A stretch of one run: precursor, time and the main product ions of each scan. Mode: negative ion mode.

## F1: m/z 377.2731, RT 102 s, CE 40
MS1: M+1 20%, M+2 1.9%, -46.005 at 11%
mz,intensity
301.7899,100
336.1891,47
58.9021,44
230.0467,44

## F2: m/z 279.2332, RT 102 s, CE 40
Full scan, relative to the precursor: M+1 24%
mz,intensity
279.2330,100
68.7094,7

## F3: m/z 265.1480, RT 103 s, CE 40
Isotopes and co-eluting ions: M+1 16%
mz,intensity
96.9589,100
265.1480,94
217.9970,8
178.2135,7
258.1476,7

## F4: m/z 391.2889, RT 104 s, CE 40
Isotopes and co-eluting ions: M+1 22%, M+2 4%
mz,intensity
59.0125,100
301.7829,5
331.2688,4

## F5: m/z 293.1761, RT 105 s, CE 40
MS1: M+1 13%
mz,intensity
221.1541,100
193.1589,70
293.1778,66
236.1049,56
220.1461,54
136.0886,30
249.1864,24
192.1155,24
96.9590,23
274.8817,15
223.7719,10
71.9423,10
62.0307,8
80.8847,8

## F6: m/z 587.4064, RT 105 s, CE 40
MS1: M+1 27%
mz,intensity
288.2929,100
513.3676,71
301.7805,37
59.0126,26
78.9577,24
224.0668,13
92.0593,12
67.8802,10

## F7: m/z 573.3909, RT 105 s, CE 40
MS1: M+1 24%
mz,intensity
288.2925,100
513.3684,83
78.9581,20
269.8868,11
254.9003,10
103.0817,9
141.9127,9

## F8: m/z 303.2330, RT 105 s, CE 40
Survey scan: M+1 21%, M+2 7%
mz,intensity
303.2328,100
162.8746,11

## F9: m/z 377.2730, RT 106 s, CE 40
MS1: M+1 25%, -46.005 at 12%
mz,intensity
301.8120,100
301.7732,97
61.5570,57
260.1489,56
54.5834,54
58.7756,51
93.5837,50

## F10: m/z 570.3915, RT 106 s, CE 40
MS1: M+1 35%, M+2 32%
mz,intensity
288.2928,100
301.7972,72
513.3705,63
396.3771,28
352.8261,26
80.9516,25
173.0461,25
162.8079,24
244.0024,21

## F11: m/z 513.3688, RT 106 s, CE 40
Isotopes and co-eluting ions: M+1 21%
mz,intensity
288.2926,100
513.3698,33
78.9578,16
224.0688,8
288.3297,5
301.7771,3

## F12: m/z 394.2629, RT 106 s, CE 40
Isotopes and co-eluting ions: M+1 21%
mz,intensity
61.9873,100
301.7996,97
156.1133,30
311.2935,30
162.8214,28

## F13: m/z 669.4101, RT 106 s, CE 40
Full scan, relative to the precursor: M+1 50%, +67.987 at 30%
mz,intensity
59.0125,100
141.0163,74
301.7864,44
501.7672,10
346.0527,10
258.9010,9

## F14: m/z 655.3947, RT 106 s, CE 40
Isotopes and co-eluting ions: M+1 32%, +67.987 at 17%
mz,intensity
127.0002,100
59.0126,52
301.7882,19
645.1936,14
312.2051,12
124.0144,12

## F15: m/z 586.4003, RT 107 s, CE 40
mz,intensity
287.2868,100
512.3640,76
301.8054,43
215.2720,26
59.0125,24
462.2370,16
452.6947,15
61.9447,13
393.0393,13
78.9578,13
276.1844,13

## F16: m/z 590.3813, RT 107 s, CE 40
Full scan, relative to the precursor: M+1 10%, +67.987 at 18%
mz,intensity
61.9871,100
373.9647,9
404.9979,8
103.1391,7

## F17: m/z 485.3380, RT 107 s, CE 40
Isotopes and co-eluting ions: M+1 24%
mz,intensity
288.2925,100
485.3365,34
78.9579,15
301.7880,10
196.0368,10
140.0108,9
364.8461,5

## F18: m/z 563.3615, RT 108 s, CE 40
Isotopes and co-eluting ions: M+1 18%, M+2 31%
mz,intensity
288.2924,100
513.3647,91
301.7788,71
301.8134,60
140.9429,48

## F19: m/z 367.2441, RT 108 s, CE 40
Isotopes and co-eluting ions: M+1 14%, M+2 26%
mz,intensity
301.7864,100
130.1423,67
348.3241,66
140.0186,61
300.9541,61

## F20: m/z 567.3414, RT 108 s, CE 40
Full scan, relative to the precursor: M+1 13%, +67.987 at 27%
mz,intensity
288.2941,100
485.3387,56
301.8059,22
78.9579,21
511.2256,19
236.9939,18
66.0356,16

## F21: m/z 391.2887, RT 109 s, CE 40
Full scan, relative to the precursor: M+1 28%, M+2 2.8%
mz,intensity
59.0126,100
301.8009,3

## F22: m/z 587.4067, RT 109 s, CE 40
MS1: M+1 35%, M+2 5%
mz,intensity
288.2926,100
513.3690,88
59.0126,18
78.9578,18
224.0688,5
242.0774,4
152.9945,4
204.7907,4
427.0949,4
57.0404,3
516.7292,3
409.8166,3
75.0507,3
280.9206,3

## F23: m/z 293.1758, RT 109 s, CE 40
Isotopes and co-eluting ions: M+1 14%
mz,intensity
221.1543,100
293.1773,66
193.1589,66
236.1056,60
220.1461,55
136.0887,35
192.1145,28
249.1868,27
96.9592,27
274.8790,10
215.7541,9
138.8898,8

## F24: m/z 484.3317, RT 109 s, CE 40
mz,intensity
287.2857,100
484.3317,20
78.9580,19
301.7857,18
385.7326,13
148.8897,13
169.9948,12
464.5296,12
179.7852,11
425.1331,11
69.9230,10

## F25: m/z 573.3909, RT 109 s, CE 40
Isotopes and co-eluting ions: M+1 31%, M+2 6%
mz,intensity
288.2929,100
513.3688,77
78.9581,13
224.0675,9
301.8154,7
475.8855,7
476.7278,6
385.4155,6
69.0413,6

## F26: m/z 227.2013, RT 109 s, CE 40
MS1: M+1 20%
mz,intensity
227.2014,100
59.8925,6
77.5245,5
100.1711,5
95.6905,5

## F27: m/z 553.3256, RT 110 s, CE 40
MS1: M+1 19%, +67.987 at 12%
mz,intensity
288.2915,100
485.3365,47
536.5871,24
60.0082,18

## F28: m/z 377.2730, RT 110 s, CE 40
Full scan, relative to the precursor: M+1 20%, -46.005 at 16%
mz,intensity
301.8036,100
301.7674,96
206.3522,89
121.6180,78
119.3474,74
60.6191,71
60.0342,70

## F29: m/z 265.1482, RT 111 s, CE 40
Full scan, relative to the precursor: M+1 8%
mz,intensity
96.9590,100
265.1482,91
77.8077,6
123.3193,6
86.9418,6

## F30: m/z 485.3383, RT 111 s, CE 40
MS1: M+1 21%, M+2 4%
mz,intensity
288.2924,100
485.3380,33
78.9579,13
196.0384,9
301.8079,6
140.0101,5
117.0608,4
301.7753,4
67.0276,3

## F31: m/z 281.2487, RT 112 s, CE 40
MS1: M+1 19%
mz,intensity
281.2485,100
70.3147,1

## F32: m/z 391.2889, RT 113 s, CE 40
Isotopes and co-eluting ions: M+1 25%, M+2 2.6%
mz,intensity
59.0125,100

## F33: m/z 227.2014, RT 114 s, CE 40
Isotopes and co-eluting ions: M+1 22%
mz,intensity
227.2012,100
142.9919,6
121.2961,5
88.4023,5
65.2076,5
163.2778,5
124.8768,5
150.4746,5

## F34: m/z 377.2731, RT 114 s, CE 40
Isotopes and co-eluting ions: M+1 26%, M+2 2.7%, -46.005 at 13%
mz,intensity
301.8003,100
56.8960,44
213.2110,44
277.2923,41
90.0223,41

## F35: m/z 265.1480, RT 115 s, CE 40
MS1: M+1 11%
mz,intensity
265.1484,100
96.9588,90
88.9375,7
54.8909,6

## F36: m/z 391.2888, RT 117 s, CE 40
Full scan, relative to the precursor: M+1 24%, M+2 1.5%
mz,intensity
59.0125,100
301.8035,4

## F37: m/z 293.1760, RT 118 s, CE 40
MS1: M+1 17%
mz,intensity
221.1539,100
193.1593,74
236.1051,72
293.1779,69
220.1472,51
136.0880,45
96.9589,31
192.1148,28
249.1853,28
134.8256,9
58.9206,8

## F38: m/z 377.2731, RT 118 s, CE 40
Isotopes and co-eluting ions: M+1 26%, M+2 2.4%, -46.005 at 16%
mz,intensity
301.7784,100
357.3578,80
301.8121,75
177.1675,56

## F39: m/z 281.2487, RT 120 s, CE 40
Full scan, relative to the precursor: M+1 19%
mz,intensity
281.2485,100
217.7679,1

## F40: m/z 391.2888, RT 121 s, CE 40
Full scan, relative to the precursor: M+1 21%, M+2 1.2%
mz,intensity
59.0125,100
301.7937,4

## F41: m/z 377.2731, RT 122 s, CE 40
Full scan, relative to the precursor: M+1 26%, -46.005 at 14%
mz,intensity
301.7767,100
301.8106,83
92.8936,59
290.8639,59
151.8313,55
117.9065,53
147.1776,51

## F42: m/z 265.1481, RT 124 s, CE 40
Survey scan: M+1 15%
mz,intensity
96.9589,100
265.1486,85
80.6168,7
57.5032,7
83.1479,6
78.4319,6

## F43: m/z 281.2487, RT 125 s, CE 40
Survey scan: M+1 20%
mz,intensity
281.2486,100

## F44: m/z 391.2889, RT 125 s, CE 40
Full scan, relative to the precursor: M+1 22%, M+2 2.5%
mz,intensity
59.0126,100
301.7924,5

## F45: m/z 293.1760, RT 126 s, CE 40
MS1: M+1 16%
mz,intensity
221.1544,100
293.1777,83
193.1593,71
236.1044,59
220.1459,48
192.1154,30
96.9592,28
136.0885,27
249.1867,21
274.8822,12
249.0724,10
125.0732,10

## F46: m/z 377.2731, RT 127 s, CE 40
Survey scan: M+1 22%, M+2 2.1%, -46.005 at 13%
mz,intensity
301.7978,100
168.3153,80
315.0328,79
100.3848,75
201.6474,70
64.1049,68
51.9099,66
77.6409,64

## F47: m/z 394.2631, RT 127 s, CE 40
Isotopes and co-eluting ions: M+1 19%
mz,intensity
61.9873,100
301.8052,58
301.7715,43
105.0958,36

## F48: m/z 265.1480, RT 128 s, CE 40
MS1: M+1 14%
mz,intensity
96.9590,100
265.1478,79
130.9013,7
150.1337,6

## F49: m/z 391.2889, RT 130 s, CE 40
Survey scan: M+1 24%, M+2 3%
mz,intensity
59.0126,100

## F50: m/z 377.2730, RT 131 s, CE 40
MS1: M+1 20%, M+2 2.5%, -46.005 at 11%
mz,intensity
301.7932,100
89.8582,76
299.1032,73
77.6376,72
110.9297,68
51.5492,65

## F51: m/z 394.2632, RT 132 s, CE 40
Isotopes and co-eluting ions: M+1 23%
mz,intensity
61.9874,100
301.8097,42
301.7746,41
335.1183,35
167.2038,32
130.1522,30

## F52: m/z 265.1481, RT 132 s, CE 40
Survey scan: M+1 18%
mz,intensity
96.9590,100
265.1486,92
190.3385,8
115.7804,7
87.5097,7
175.4361,6
101.3754,6
75.3131,6

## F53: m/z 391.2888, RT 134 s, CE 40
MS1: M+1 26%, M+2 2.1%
mz,intensity
59.0126,100
301.7882,4

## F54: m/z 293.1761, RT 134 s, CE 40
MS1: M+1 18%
mz,intensity
221.1545,100
293.1772,81
236.1044,71
193.1592,67
220.1458,47
192.1151,46
136.0886,32
96.9593,31
249.1865,26
274.8810,17
71.0130,11
88.0971,10
192.1335,9

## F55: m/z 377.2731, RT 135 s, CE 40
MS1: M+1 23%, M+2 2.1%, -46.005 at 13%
mz,intensity
301.8104,100
301.7766,82
280.7386,57
138.6915,57
59.3952,53
127.7212,51
80.5619,47

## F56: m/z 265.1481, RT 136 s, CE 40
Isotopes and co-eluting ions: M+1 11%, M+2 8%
mz,intensity
96.9590,100
265.1481,91
176.1673,7
82.9265,7

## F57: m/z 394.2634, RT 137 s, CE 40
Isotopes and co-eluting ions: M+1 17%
mz,intensity
61.9873,100
301.7971,81
360.2678,52
53.5507,48

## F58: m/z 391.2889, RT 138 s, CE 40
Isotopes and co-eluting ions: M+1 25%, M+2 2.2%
mz,intensity
59.0125,100

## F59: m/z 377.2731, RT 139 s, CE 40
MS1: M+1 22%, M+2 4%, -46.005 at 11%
mz,intensity
301.7985,100
336.7621,60
331.7079,59
197.1006,58
106.1327,53
134.8211,52

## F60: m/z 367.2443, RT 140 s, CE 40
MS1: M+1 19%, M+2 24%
mz,intensity
301.7813,100
211.2775,66
283.5316,60
202.9878,58
78.5712,57
62.7882,55
88.3999,51
173.6539,50
55.0004,46

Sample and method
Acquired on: Thermo Q Exactive HF hybrid Orbitrap
Run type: blank
Data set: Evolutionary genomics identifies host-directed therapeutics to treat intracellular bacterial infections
